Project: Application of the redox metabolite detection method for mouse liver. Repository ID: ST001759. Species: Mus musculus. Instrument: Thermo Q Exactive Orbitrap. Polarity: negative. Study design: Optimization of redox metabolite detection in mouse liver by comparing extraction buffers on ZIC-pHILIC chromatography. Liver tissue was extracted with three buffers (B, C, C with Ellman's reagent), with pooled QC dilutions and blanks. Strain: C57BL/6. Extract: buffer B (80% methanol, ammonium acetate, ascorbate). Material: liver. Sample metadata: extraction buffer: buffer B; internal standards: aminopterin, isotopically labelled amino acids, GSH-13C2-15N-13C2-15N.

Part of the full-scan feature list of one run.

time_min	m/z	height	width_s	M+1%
12.12	137.967	3.4e4	72	-
12.12	295.885	3.3e4	25	-
12.12	185.009	3.2e4	11	-
12.12	297.883	2.9e4	19	-
12.16	142.051	3.2e4	28	-
12.16	163.113	2.6e4	26	-
12.16	96.985	2.3e4	18	-
12.16	338.989	2.2e4	22	-
12.19	626.055	2.2e4	10	-
12.23	604.071	8.9e4	12	20
12.23	225.186	2.1e4	10	-
12.25	301.532	3.2e4	8	-
12.27	157.051	2.9e4	39	-
12.27	131.072	2.6e4	44	-
12.27	133.066	2.4e4	64	-
12.30	162.961	9.6e4	24	-
12.30	224.916	5.8e4	72	-
12.30	192.920	5.1e4	114	-
12.30	141.056	2.5e4	18	-
12.30	162.093	2.1e4	33	-
12.30	83.014	2.0e4	99	-
12.30	139.015	2.0e4	13	-
12.34	286.060	6.3e4	4	-
12.34	78.959	4.2e4	70	-
12.34	340.125	3.8e4	6	-
12.34	113.036	2.4e4	50	-
12.34	74.025	2.3e4	39	-
12.34	145.062	2.0e4	9	-
12.38	82.030	2.0e4	13	-
12.41	158.944	5.2e4	83	-
12.41	153.092	2.5e4	39	-
12.41	137.941	2.3e4	118	-
12.41	201.113	2.2e4	137	-
12.45	286.060	5.7e4	5	-
12.45	118.952	3.2e4	61	-
12.48	280.874	3.5e4	40	-
12.52	88.004	6.5e4	206	-
12.56	166.023	3.2e4	131	-
12.56	304.061	2.7e4	15	-
12.59	198.954	6.1e4	302	-
